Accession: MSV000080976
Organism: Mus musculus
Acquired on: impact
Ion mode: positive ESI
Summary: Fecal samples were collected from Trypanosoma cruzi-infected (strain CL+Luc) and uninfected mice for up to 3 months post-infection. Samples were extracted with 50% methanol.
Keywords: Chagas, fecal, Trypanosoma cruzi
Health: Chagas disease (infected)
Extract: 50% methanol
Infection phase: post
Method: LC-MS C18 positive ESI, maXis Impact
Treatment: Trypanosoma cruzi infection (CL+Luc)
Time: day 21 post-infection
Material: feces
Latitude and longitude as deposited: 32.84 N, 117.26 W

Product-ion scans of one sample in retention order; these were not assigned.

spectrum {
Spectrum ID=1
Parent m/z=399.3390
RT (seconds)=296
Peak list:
107.090	0.17
109.106	0.18
119.090	0.15
145.105	0.31
147.121	0.16
157.105	0.15
159.121	0.34
171.121	0.19
199.152	0.16
213.167	0.33
227.182	0.19
255.214	0.19
381.318	1.00
382.321	0.27
}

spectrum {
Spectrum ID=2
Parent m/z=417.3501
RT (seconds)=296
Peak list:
107.089	0.19
145.105	0.29
147.121	0.18
159.120	0.26
161.138	0.22
173.137	0.19
199.151	0.24
213.167	0.28
227.183	0.16
253.198	0.18
255.213	0.18
381.317	1.00
382.320	0.24
399.327	0.38
}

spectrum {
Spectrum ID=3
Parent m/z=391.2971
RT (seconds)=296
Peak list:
95.090	0.45
107.090	0.57
119.090	0.51
133.105	0.65
145.105	0.64
147.120	0.67
157.105	0.45
159.122	0.73
161.136	0.64
247.171	0.51
261.190	0.58
353.250	0.79
355.267	1.00
371.261	0.63
}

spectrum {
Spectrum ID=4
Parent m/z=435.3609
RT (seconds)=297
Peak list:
109.106	0.23
145.105	0.40
147.120	0.18
159.121	0.28
161.136	0.17
199.151	0.16
213.167	0.27
227.183	0.21
241.198	0.16
253.198	0.26
255.212	0.25
381.318	1.00
382.322	0.33
399.327	0.41
}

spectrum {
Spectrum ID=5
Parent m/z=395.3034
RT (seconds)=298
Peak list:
147.085	0.58
151.079	0.45
161.099	0.26
163.079	0.58
175.080	0.33
175.115	0.33
203.111	0.29
245.193	0.55
255.178	0.25
273.189	0.49
330.246	0.94
359.272	0.93
360.256	0.45
377.282	1.00
}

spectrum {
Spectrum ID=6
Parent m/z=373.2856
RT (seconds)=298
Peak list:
107.091	0.08
119.090	0.08
133.105	0.12
145.104	0.08
147.121	0.11
159.120	0.12
161.137	0.10
199.151	0.07
213.167	0.06
228.051	1.00
229.054	0.17
247.173	0.07
355.266	0.21
356.266	0.06
}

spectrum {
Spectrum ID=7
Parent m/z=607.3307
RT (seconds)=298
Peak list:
148.080	0.32
150.095	0.07
166.090	1.00
167.093	0.10
168.106	0.21
180.106	0.12
273.163	0.21
275.179	0.07
291.174	0.40
292.176	0.06
293.189	0.17
303.173	0.07
480.215	0.06
482.230	0.08
}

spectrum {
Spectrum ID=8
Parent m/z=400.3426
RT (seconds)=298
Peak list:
105.074	0.21
109.106	0.25
119.090	0.27
133.106	0.22
145.105	0.39
147.121	0.32
157.105	0.27
159.121	0.50
171.121	0.29
173.138	0.21
213.167	0.32
227.183	0.26
381.317	1.00
382.322	0.51
}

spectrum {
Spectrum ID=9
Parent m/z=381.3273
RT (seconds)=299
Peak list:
72.086	0.19
93.075	0.11
95.090	0.12
109.106	0.16
119.089	0.10
227.183	0.10
245.193	0.13
255.180	0.11
263.206	0.10
344.262	0.28
361.288	0.15
362.272	0.43
363.278	0.11
379.298	1.00
}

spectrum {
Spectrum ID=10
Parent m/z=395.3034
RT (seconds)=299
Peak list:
147.084	0.54
151.079	0.45
161.100	0.31
163.079	0.57
175.079	0.56
175.116	0.43
203.109	0.30
227.182	0.29
245.193	0.61
273.188	0.52
330.246	1.00
359.272	0.87
360.258	0.53
377.281	1.00
}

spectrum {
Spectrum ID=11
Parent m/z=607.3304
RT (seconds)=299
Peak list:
148.080	0.32
149.084	0.04
150.094	0.03
166.090	1.00
167.093	0.10
168.105	0.09
180.105	0.03
273.163	0.20
274.167	0.03
291.173	0.35
292.176	0.06
293.189	0.08
357.146	0.05
482.231	0.08
}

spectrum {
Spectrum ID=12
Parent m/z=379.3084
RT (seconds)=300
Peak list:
72.086	0.61
81.076	0.60
93.074	0.57
95.090	0.82
109.107	0.72
129.075	0.44
133.104	0.49
147.083	0.46
175.079	0.48
245.192	0.78
344.262	1.00
345.261	0.51
361.288	0.82
362.273	0.99
}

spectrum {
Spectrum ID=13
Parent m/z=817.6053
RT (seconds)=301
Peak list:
159.121	0.05
161.136	0.02
313.219	0.03
319.245	0.02
337.255	0.10
338.258	0.03
343.266	0.02
355.266	1.00
356.269	0.28
357.272	0.03
373.276	0.66
374.280	0.19
375.282	0.02
391.287	0.04
}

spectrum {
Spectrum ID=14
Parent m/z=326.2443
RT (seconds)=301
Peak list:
86.101	0.71
93.075	0.33
105.074	0.17
107.090	0.25
117.075	0.14
131.088	0.16
132.106	0.43
133.105	0.62
135.121	0.44
149.137	0.34
151.116	0.20
159.121	0.31
177.130	0.22
324.236	1.00
}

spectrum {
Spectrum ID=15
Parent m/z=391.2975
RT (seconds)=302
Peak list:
119.090	0.16
133.105	0.24
135.121	0.27
145.105	0.21
147.121	0.37
149.136	0.16
159.121	0.64
161.137	0.39
173.136	0.22
199.152	0.17
213.167	0.18
337.255	0.18
355.266	1.00
356.268	0.22
}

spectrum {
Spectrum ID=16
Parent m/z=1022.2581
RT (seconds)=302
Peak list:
337.255	0.06
355.266	0.80
356.269	0.20
357.271	0.03
373.276	1.00
374.280	0.27
375.283	0.04
391.287	0.17
392.291	0.04
409.298	0.03
817.583	0.04
}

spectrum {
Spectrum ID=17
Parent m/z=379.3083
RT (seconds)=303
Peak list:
147.084	0.44
151.079	0.28
161.100	0.19
163.079	0.41
175.079	0.36
175.116	0.26
203.110	0.20
245.193	0.39
255.178	0.23
273.188	0.40
344.261	1.00
345.264	0.18
361.287	0.97
362.291	0.18
}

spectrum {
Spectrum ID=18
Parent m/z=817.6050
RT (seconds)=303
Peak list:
159.121	0.05
161.136	0.02
313.219	0.02
319.245	0.02
337.256	0.11
338.259	0.03
353.250	0.03
355.266	1.00
356.269	0.28
357.272	0.03
371.260	0.02
373.276	0.67
374.280	0.19
391.287	0.04
}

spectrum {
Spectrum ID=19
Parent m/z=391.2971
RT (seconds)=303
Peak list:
121.105	0.15
133.105	0.24
135.121	0.23
145.105	0.20
147.121	0.34
159.121	0.51
161.136	0.33
173.136	0.20
185.136	0.14
199.152	0.14
213.167	0.19
337.256	0.30
355.266	1.00
356.270	0.20
}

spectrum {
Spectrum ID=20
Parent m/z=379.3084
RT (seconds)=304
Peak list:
147.085	0.48
151.080	0.28
161.100	0.23
163.079	0.42
175.079	0.37
175.115	0.25
185.100	0.19
203.110	0.22
245.193	0.42
255.178	0.24
273.188	0.43
344.261	1.00
345.265	0.19
361.288	0.94
}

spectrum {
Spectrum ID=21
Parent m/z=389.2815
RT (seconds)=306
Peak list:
133.105	0.27
145.105	0.28
147.121	0.28
157.105	0.24
159.121	0.50
185.136	0.22
199.152	0.24
227.146	0.24
245.156	0.25
317.230	0.24
335.240	0.69
353.250	1.00
355.265	0.48
371.260	0.27
}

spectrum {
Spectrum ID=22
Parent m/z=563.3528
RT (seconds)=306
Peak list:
85.033	0.14
121.105	0.08
126.026	0.35
135.121	0.08
144.106	0.13
259.209	0.05
277.219	0.29
361.239	0.06
379.251	0.10
384.221	0.07
402.232	0.07
437.339	0.16
438.324	1.00
439.326	0.26
}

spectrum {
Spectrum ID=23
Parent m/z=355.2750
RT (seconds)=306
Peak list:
143.089	0.92
145.105	1.00
157.105	0.76
169.105	0.49
183.120	0.67
185.136	0.60
209.136	0.71
225.167	0.58
227.146	0.52
235.152	0.74
245.157	0.76
253.162	0.61
271.172	0.52
297.188	0.61
}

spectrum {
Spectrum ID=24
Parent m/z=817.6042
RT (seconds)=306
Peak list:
245.157	0.11
271.172	0.13
335.240	0.23
337.255	0.11
353.250	0.87
354.254	0.34
355.265	1.00
356.269	0.26
371.261	0.43
372.264	0.18
373.276	0.76
374.279	0.21
389.271	0.32
390.275	0.13
}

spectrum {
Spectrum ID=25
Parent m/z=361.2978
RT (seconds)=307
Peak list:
105.074	0.21
129.073	0.22
147.084	0.30
151.080	0.37
161.099	0.31
163.079	0.27
175.116	0.28
185.101	0.24
203.110	0.24
245.193	0.22
273.189	0.29
324.292	1.00
341.320	0.49
344.260	0.33
}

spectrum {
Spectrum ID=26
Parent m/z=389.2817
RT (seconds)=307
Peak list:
133.105	0.25
145.105	0.25
157.105	0.28
159.121	0.28
197.136	0.23
199.151	0.22
211.151	0.20
227.146	0.24
245.157	0.26
317.229	0.29
335.240	0.80
353.250	1.00
355.264	0.21
371.260	0.28
}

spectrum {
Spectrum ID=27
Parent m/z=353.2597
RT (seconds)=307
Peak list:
143.089	0.87
145.105	1.00
157.104	0.78
183.121	0.57
185.136	0.66
199.151	0.53
209.135	0.57
225.167	0.47
227.146	0.55
235.152	0.92
245.157	0.76
253.162	0.57
271.172	0.58
297.188	0.54
}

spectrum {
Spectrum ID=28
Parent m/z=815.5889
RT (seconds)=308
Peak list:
245.157	0.09
271.172	0.11
335.239	0.20
353.250	1.00
354.253	0.27
355.265	0.72
356.269	0.17
371.260	0.61
372.264	0.18
373.276	0.55
374.280	0.14
389.271	0.62
390.274	0.18
407.281	0.29
}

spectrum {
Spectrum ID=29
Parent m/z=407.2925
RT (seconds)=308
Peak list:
145.105	0.17
147.121	0.15
159.121	0.16
197.136	0.20
199.152	0.19
213.168	0.41
243.141	0.41
245.158	0.16
307.244	0.46
325.255	0.18
335.240	0.33
353.250	1.00
354.253	0.25
371.261	0.30
}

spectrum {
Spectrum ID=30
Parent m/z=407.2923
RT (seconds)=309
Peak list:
145.105	0.23
147.121	0.20
197.136	0.20
199.152	0.28
213.167	0.51
227.146	0.19
243.141	0.38
245.157	0.17
307.245	0.38
325.256	0.21
335.240	0.25
353.250	1.00
354.254	0.21
371.260	0.43
}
